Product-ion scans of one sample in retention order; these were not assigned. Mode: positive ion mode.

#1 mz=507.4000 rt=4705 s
195.0083	22
305.2495	22
347.2950	23
419.4662	32
429.0352	23
433.3089	33
445.3490	24
447.3577	98
448.3549	118
449.3484	66
450.0512	123
457.6934	21
461.4801	149
462.3662	999
463.2048	44
465.3894	34
471.5306	150
472.2234	20
488.7726	64
489.4565	722
490.4077	96

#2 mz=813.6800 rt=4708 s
183.9830	999
367.2243	23
539.4684	30
585.5295	23
628.5908	187
681.6654	21
683.4279	26
715.8247	26
728.6841	33
737.2878	43
739.6138	21
753.0116	31
753.8633	52
754.8298	32
755.7502	29
777.7677	36
778.4706	20
794.8126	48
795.7141	495
796.8618	73
797.8854	21

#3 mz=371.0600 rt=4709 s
100.1125	45
111.0337	32
123.0656	38
128.9828	193
146.9792	171
194.9401	183
203.0881	39
241.1041	222
259.0984	713
294.9114	120
297.1558	37
309.3299	34
310.2477	37
311.0476	129
313.0878	56
325.2359	43
328.9628	999
335.1576	33
352.2325	88
353.1109	352
354.3246	95
355.0448	506

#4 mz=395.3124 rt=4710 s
97.0869	45
111.1190	60
123.1295	121
137.0918	67
151.0351	91
165.2107	82
179.1218	74
191.1730	64
193.1356	68
209.1296	54
283.1113	46
293.2089	55
295.3043	45
307.1824	66
335.2389	206
337.2992	105
349.3194	85
351.3260	63
353.3221	44
359.3181	229
377.2701	999
378.2563	187

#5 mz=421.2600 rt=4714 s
154.9375	67
193.2212	39
227.1465	42
276.2682	73
277.2030	125
279.2958	44
289.2669	45
293.2800	55
295.0858	63
321.3321	42
333.3885	54
347.3436	45
359.3913	57
361.3189	174
363.2581	200
364.2950	41
375.4273	71
379.2072	74
385.3847	122
402.4318	45
403.3433	999
404.2577	150

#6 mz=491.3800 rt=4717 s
192.9930	34
333.2556	58
361.2136	41
391.2550	65
392.2613	148
403.2560	126
407.3337	35
417.1864	73
429.3760	38
431.2576	170
432.7300	38
433.3839	139
434.3421	52
435.1593	250
445.4621	57
449.7799	58
455.3159	52
472.6949	72
473.3559	999
474.2840	240
475.4131	43
482.9230	49

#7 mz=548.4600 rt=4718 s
100.1124	999
101.1157	142
106.9273	31
114.9755	26
123.1182	29
135.1166	28
261.2103	29
306.1422	43
348.2035	28
439.7988	35
545.3209	34

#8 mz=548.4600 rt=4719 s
197.0952	45
305.1444	87
306.1625	92
341.2987	49
400.4522	56
417.3026	51
418.3391	84
448.3956	174
449.4019	377
471.3265	52
472.3055	42
474.5469	58
475.5336	95
488.4226	166
489.4643	88
490.4948	103
503.4979	101
512.4364	101
513.3646	167
529.6176	64
530.4852	999
531.5424	356

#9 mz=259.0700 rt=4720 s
109.0937	54
124.1347	45
149.1244	147
151.1694	61
156.9753	75
161.1651	59
175.1319	134
185.1670	334
187.8571	111
197.1169	101
199.1400	404
199.9554	76
203.1542	110
213.1745	123
214.1538	46
217.1065	274
230.2684	120
231.2104	128
239.1582	62
240.2254	75
241.0909	999
242.1496	368

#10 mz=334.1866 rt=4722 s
97.0749	426
99.0606	129
101.0084	458
109.0755	215
111.1099	117
112.9908	282
114.9946	217
123.1379	217
131.0258	167
141.0516	207
149.0452	219
154.9498	166
167.0233	122
169.1319	178
171.0492	373
204.0680	157
257.1724	130
274.1320	275
292.0395	116
299.1143	145
316.2030	999
317.2104	837

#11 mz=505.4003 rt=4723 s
139.1063	65
197.1396	65
263.2704	69
269.2274	130
281.1289	84
311.2308	68
379.3486	73
391.3965	108
402.3442	102
407.3708	77
417.2348	193
423.3090	126
445.3140	256
447.1897	375
448.0765	70
451.4612	71
462.5506	112
463.9854	82
473.1567	71
487.5392	999
488.4954	164
489.2486	159

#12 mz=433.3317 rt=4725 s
85.1122	325
99.0806	159
127.0724	597
141.0679	673
148.9760	175
208.9488	31
210.9491	47
273.2383	24
275.0634	999
289.0771	963
293.1337	248
307.1854	240
318.9790	64
320.9043	514
322.0054	24
322.9306	363
345.2648	34
373.2987	34
375.1231	44
414.4123	28
415.3376	220
416.2783	54

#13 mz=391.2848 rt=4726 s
71.0668	124
113.0613	333
148.9663	923
166.9729	221
233.0276	21
260.9678	220
279.1021	999
373.2919	120
374.0946	23

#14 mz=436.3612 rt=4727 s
100.1167	507
323.0205	33
324.0789	30
324.8935	40
337.2697	39
376.3455	42
378.2018	35
379.2097	26
391.2432	999
392.2340	22
400.4441	45
401.3230	26
417.3910	40
418.3476	224
419.3550	85

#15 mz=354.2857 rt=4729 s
103.0398	999
175.0049	722
336.3858	77
337.1959	318

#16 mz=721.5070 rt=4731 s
475.3241	86
483.6585	75
533.2418	100
573.3738	78
578.8562	94
591.4754	153
595.5087	77
605.5323	73
609.4451	118
623.6075	111
627.6221	85
647.4561	215
660.8661	105
661.5498	626
663.6240	159
675.6300	110
676.8889	79
685.7191	159
686.7650	141
703.0328	478
703.7642	999
704.7563	167

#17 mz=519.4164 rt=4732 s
237.1217	51
255.0560	54
267.2272	46
281.0860	90
313.1380	77
401.2740	48
419.4261	79
420.3600	72
431.4442	57
443.3241	78
445.4330	71
459.1546	202
460.2738	70
461.3788	134
473.3739	84
474.2901	128
483.3580	101
500.4728	65
501.3823	999
502.3991	218
503.1602	120
510.7837	56

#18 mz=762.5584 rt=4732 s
100.1124	999
125.0001	23
184.0735	490
439.2039	42
495.2664	253
551.3282	141
607.3917	33

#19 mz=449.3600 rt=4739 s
100.0936	130
141.0498	868
142.1107	660
143.0743	177
148.9801	104
150.0326	55
289.1127	470
290.1606	967
291.1406	999
307.2350	71
308.1933	259
309.2427	324
361.3460	47
389.2599	170
391.2931	118
403.4325	70
407.4356	40
413.3695	93
430.4488	54
431.3993	668
432.4647	150
433.1436	77

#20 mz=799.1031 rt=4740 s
184.0725	167
429.0631	87
525.4202	171
551.3444	75
605.1571	174
627.4156	85
649.5554	85
653.2686	74
657.5253	72
699.6882	78
705.2706	85
711.6525	108
714.1934	86
723.5541	82
738.7357	152
739.6613	259
740.6490	143
741.5547	81
755.6030	147
763.8015	78
780.6466	389
781.7407	999

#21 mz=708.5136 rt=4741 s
100.1124	91
133.0860	34
184.0735	52
277.2172	36
439.2036	61
495.2664	762
514.8918	34
551.3286	999
607.3919	575
663.4529	104

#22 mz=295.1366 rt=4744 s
123.0661	62
137.0277	31
149.1241	54
156.9786	25
175.1608	21
177.0388	23
179.1678	38
181.0887	31
207.1189	28
219.1276	26
221.0919	34
235.1418	100
237.0266	999
239.1326	24
249.1633	40
253.1290	68
259.1330	85
263.1281	20
267.2377	47
276.1937	24
277.1648	668
278.1270	61

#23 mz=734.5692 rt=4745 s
183.9904	999
646.5746	23
674.4089	23
716.6005	119
717.5825	58

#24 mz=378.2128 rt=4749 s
97.0919	105
99.0983	96
109.0704	64
113.0086	109
115.0880	107
123.0304	87
248.0861	57
279.1700	90
290.1587	54
315.0447	86
318.1762	124
319.1267	73
320.1934	176
325.1525	54
333.2636	120
342.2698	88
343.0686	95
350.3015	73
359.3715	199
360.2074	999
361.2369	551
361.9809	71

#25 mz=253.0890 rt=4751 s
95.0859	37
100.1123	76
108.9267	690
109.1014	38
116.9683	80
123.0808	33
123.1168	28
126.9373	143
132.9631	206
137.0960	27
149.1326	29
150.9738	53
168.9842	999
177.1277	22
193.0212	21
195.0362	70
195.1010	35
211.0311	172
211.1541	31
217.1584	24
235.1467	27
235.1662	37

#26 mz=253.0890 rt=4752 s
121.0709	20
151.1003	27
153.1698	29
165.1454	26
169.0190	75
177.0888	26
179.1969	24
193.0871	132
195.0995	178
197.1642	30
207.0996	73
211.0609	999
217.2111	72
225.1723	40
235.1586	580
236.0863	34

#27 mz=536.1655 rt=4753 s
100.1124	70
147.0659	40
149.0451	571
167.0556	130
221.0845	109
223.0638	94
225.0431	38
239.0950	52
281.0517	781
299.0623	999
320.9217	22
326.9660	56
341.0185	92
344.9770	225
355.0704	23
359.0292	158
415.0374	482
417.8577	69
476.8710	71

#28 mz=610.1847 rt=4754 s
100.1123	50
149.0451	169
167.0555	39
221.0845	272
225.0423	26
239.0952	121
266.9989	50
281.0516	145
283.2637	83
285.0100	294
299.0623	205
344.9771	53
355.0703	999
400.9856	109
415.0372	101
418.9953	61

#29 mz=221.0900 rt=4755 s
90.9526	8
102.9526	12
104.9682	35
116.9683	22
118.9839	326
132.9994	21
136.9944	9
160.9269	17
161.0308	290
179.0414	90
221.0882	999

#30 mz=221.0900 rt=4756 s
107.1463	58
109.0844	58
113.0827	29
122.1198	40
123.1550	58
125.1497	55
133.0545	36
135.1299	26
136.8728	91
149.0835	32
151.1510	106
161.0501	405
162.1711	60
163.1621	210
164.1812	42
165.1147	124
175.1530	140
177.1344	42
179.1374	129
193.1770	77
203.0770	999
204.1483	98

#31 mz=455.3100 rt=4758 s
193.0860	82
208.9994	115
237.1158	60
267.1126	99
295.1888	76
315.2726	88
323.1753	61
325.1379	174
329.1854	101
337.1730	60
355.9958	88
367.1172	107
395.2143	412
397.3329	209
399.3080	65
410.4161	86
413.1126	188
419.2957	84
420.2515	63
436.6625	60
437.3022	999
438.2453	424

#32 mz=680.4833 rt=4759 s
311.3270	33
424.2473	20
475.3343	36
487.1450	29
550.4656	28
563.4875	24
568.3348	58
581.4862	34
606.4924	61
608.4374	50
617.4964	65
620.6091	56
621.5110	32
622.6292	64
623.6390	69
624.4316	250
627.0594	67
635.5446	27
644.8761	51
645.6708	57
662.5132	999
663.5828	269

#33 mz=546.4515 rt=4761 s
446.3562	39
447.3164	999
448.2589	30
528.5179	105
529.4208	170

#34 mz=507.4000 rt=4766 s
151.1400	22
225.0104	30
253.0151	26
325.3947	23
405.4185	26
408.4075	45
419.4830	31
433.4212	33
445.4898	24
447.2654	174
448.2346	106
449.4037	106
450.1683	105
461.4131	216
462.3848	998
463.4072	40
465.4116	22
471.4293	95
489.4388	999
490.3847	196
491.1163	35

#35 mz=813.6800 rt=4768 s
183.9843	999
184.7892	46
553.3553	21
627.8970	23
628.5607	146
673.7252	26
714.1244	29
715.5347	23
753.7632	68
754.7419	51
755.8091	59
756.8743	26
771.7832	25
795.6040	479
796.4949	73

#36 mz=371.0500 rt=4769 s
100.1086	40
106.1383	36
128.9935	158
146.9805	191
195.0173	237
203.1526	41
237.0562	32
241.0789	203
259.1356	620
268.2564	100
268.9446	37
294.9724	93
297.2017	30
309.3324	33
310.8963	134
313.1389	46
328.9946	999
335.2570	36
352.3232	115
353.2467	344
354.4312	81
355.0891	458

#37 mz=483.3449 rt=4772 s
227.0258	52
237.1526	84
258.9932	211
295.2295	73
311.2950	62
329.2478	216
343.2710	134
351.2219	63
353.2755	79
367.2812	65
383.3114	67
384.4298	84
395.3372	113
407.2451	56
409.1823	83
423.2925	353
425.2555	300
437.4316	125
438.3875	53
447.4279	84
465.3235	999
466.4174	636

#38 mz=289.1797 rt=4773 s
106.0959	425
107.0852	332
151.1363	44
163.0387	48
179.1311	50
189.1243	48
193.1380	54
205.2214	100
215.1331	84
217.2563	44
219.2064	74
228.2819	223
229.0114	521
230.1597	172
231.1488	73
243.2771	83
247.1808	194
253.1402	108
254.1574	48
259.1837	54
271.2737	999
272.0941	410

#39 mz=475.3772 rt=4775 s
113.1494	63
141.0665	171
155.1418	129
169.0846	134
237.0299	59
238.1253	92
239.1132	89
289.0125	262
303.0861	131
307.1814	166
317.2033	141
321.1901	64
335.2476	106
363.2511	68
387.2156	69
401.2949	61
415.2866	133
417.2754	100
418.3711	69
419.1997	999
457.3062	712
458.2420	155

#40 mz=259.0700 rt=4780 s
98.0993	131
113.0528	114
139.1178	136
157.0331	80
161.1270	98
171.1560	130
173.1943	67
175.1841	279
177.0266	60
185.1631	248
189.1214	115
199.1885	402
200.1003	132
201.1381	173
203.0930	251
213.1244	230
215.1785	116
216.1188	112
217.0743	615
231.1353	324
241.2567	999
242.0886	694

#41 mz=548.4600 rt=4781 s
305.0629	72
306.0945	147
418.2766	125
448.3248	176
449.3596	443
460.7697	82
474.2477	79
475.3431	144
488.4157	168
489.7101	114
490.5455	149
491.2734	58
502.5320	103
503.4177	99
506.4723	66
511.9894	55
512.7328	65
513.4022	86
529.8292	78
530.4382	999
531.4451	436
539.7599	80

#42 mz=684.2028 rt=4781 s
100.1123	79
118.0504	24
149.0450	322
167.0557	57
207.0335	26
221.0845	401
223.0635	50
225.0430	332
239.0951	169
266.9996	48
281.0512	103
285.0100	249
299.0624	147
341.0184	667
355.0701	568
359.0291	999
400.9850	113
415.0410	26
418.9976	56
429.0894	275
475.0028	51
569.3990	51

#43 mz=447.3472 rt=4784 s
85.0725	153
99.0951	163
141.0743	659
148.9928	42
289.0513	999
307.1711	301

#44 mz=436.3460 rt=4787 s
100.0750	561
306.2237	20
322.9402	52
323.9808	41
324.9540	61
337.1030	23
376.2606	52
377.2182	24
378.2381	33
379.2092	28
380.1419	32
391.1934	999
391.8361	54
400.2506	35
401.0705	27
417.3417	50
418.3044	324
419.3053	102

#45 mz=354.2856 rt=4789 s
103.0673	999
175.0530	650
336.4048	64
337.2523	312

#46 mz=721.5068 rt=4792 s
184.0989	246
449.3665	113
489.3940	133
533.4855	136
559.4565	148
591.4735	173
597.6130	229
603.3548	142
605.5349	131
607.5997	164
622.8618	115
623.5902	146
633.5685	252
661.4136	842
662.4790	143
663.5931	225
664.4395	155
675.7716	134
676.8198	123
702.8890	167
703.6743	999
704.6985	353

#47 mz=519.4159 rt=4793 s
213.2092	49
253.2360	58
255.2140	47
281.0287	53
311.2294	42
313.2767	44
379.4460	53
387.3068	77
419.4724	69
442.7157	50
445.3800	96
457.3809	53
459.2947	183
461.4295	200
473.5293	44
474.3680	49
483.4105	76
484.4163	74
500.5795	83
501.4517	999
502.4367	175
503.3241	51

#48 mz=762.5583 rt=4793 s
100.1124	999
125.0000	23
184.0735	474
185.0771	22
439.2042	42
495.2665	250
551.3290	144
607.3928	29

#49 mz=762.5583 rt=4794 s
183.9690	119
607.3818	71
663.4418	999
702.6661	21
744.1550	20
744.7822	34
745.6304	21

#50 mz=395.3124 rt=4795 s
97.1121	40
109.0879	79
111.0797	74
123.0402	129
125.1111	53
137.0664	52
151.0846	103
165.1196	54
191.1368	50
193.1469	79
235.2016	60
307.0973	73
333.1631	52
335.2819	206
337.2148	74
349.3580	78
351.3248	49
353.2902	43
359.2505	171
377.2778	999
378.2853	130
395.3167	112

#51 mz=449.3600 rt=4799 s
85.0704	196
86.1145	135
99.1184	208
100.1015	95
141.0274	732
142.0282	602
143.0174	132
148.9267	61
289.0659	356
290.1472	999
291.1202	926
307.1841	75
308.1527	302
309.1325	339
389.2901	165
391.3287	81
403.3002	66
413.2465	83
430.3066	70
431.3255	680
432.2986	80
433.2072	119

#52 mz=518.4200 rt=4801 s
313.3180	103
388.2468	155
401.4217	155
403.3406	107
404.3682	103
419.2477	961
430.3924	118
458.3840	319
459.3977	206
460.2460	294
461.3440	102
473.4134	460
474.3356	109
475.4401	138
476.3752	148
482.3736	184
483.3046	341
499.6813	153
500.4171	886
501.4044	999
502.3994	132
510.5237	103

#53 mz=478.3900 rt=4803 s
402.3639	21
418.2821	63
419.3028	36
420.3332	31
433.3604	999
434.1749	25
442.5216	29
443.3561	32
460.4310	304
461.3271	87

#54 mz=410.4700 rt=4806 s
216.9223	489
280.1212	44
311.2194	89
323.2486	54
336.2262	57
350.2151	169
351.2709	100
352.2455	66
353.2238	63
365.3474	61
368.2703	74
369.1751	56
374.3449	56
375.2733	62
392.2936	999
393.2996	531

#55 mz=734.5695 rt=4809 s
184.0189	999
496.3699	20
674.5852	32
698.7733	26
716.6206	161
717.5726	82

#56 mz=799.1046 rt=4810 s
184.0528	139
429.0503	101
525.5103	196
569.3188	90
617.3458	92
653.6902	112
657.6381	150
710.4623	177
725.5874	92
736.7700	101
737.6589	134
738.6456	120
739.5524	460
740.6331	132
741.7482	148
754.5514	112
755.6230	125
762.8613	88
763.8357	117
780.6292	751
781.6361	999
782.4114	134

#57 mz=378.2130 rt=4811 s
97.0363	211
99.1082	255
115.1385	138
123.0805	112
141.0863	112
171.1305	76
248.1605	90
279.2263	115
290.3144	171
318.1471	213
319.1017	156
320.2196	164
321.2939	85
333.3049	128
334.2568	83
336.3375	96
342.2967	127
343.2056	215
359.3964	140
360.2338	999
361.2318	640
362.1171	96

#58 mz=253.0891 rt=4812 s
95.0861	21
100.1123	83
108.9268	690
109.1014	50
116.9683	74
121.1015	23
123.0809	24
123.1174	31
126.9374	155
132.9632	213
149.1326	34
150.9738	58
168.9843	999
177.1275	32
179.0684	28
195.0362	80
195.1008	34
211.0311	174
211.1532	34
217.1587	33
235.1462	28
235.1662	33

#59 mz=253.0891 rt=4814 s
123.0687	40
137.1146	23
151.1183	24
165.0794	23
168.9677	78
175.0314	20
177.1071	31
179.1222	29
181.2296	24
183.0990	25
193.0069	149
195.0608	184
197.0893	25
207.1329	76
210.9508	999
217.0755	147
235.1595	575
236.0652	57

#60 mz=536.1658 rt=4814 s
100.1123	70
147.0658	33
149.0450	541
167.0556	116
221.0845	114
223.0639	92
225.0429	35
239.0954	52
281.0515	754
299.0622	999
326.9660	64
341.0184	110
344.9767	217
355.0694	23
359.0287	131
415.0373	413
417.8577	74
476.8704	60
503.1074	24

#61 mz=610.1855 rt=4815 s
100.1123	47
149.0450	174
167.0556	40
221.0844	268
239.0951	129
266.9993	42
281.0515	152
283.2631	80
285.0099	285
299.0622	198
344.9769	47
355.0701	999
400.9846	100
415.0369	96
418.9955	62

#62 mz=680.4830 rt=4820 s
401.3088	39
487.2005	57
549.3171	30
562.5027	30
563.4707	35
593.3237	35
595.4239	49
606.5244	65
608.5421	30
617.7562	40
620.5596	86
621.6182	37
622.6024	55
623.6069	38
624.4617	253
627.1456	100
634.7644	30
635.7049	69
644.8217	46
645.5287	90
662.5039	999
663.4631	313

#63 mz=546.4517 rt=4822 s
447.3008	999
448.2450	45
486.3090	37
488.2410	34
528.4340	94
529.3811	241

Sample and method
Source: Mus musculus
Mass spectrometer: LTQ Orbitrap Velos
Study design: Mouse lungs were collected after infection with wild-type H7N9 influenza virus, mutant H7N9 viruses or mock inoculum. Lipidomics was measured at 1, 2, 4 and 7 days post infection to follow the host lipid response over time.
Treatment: mock infection (PBS)
Material: lung
Method: lipidomics LC-MS/MS positive mode, LTQ Orbitrap Velos
Time: 2 days
Data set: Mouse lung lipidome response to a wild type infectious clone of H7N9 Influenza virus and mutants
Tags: omics, lipidomics, H7N9
MassIVE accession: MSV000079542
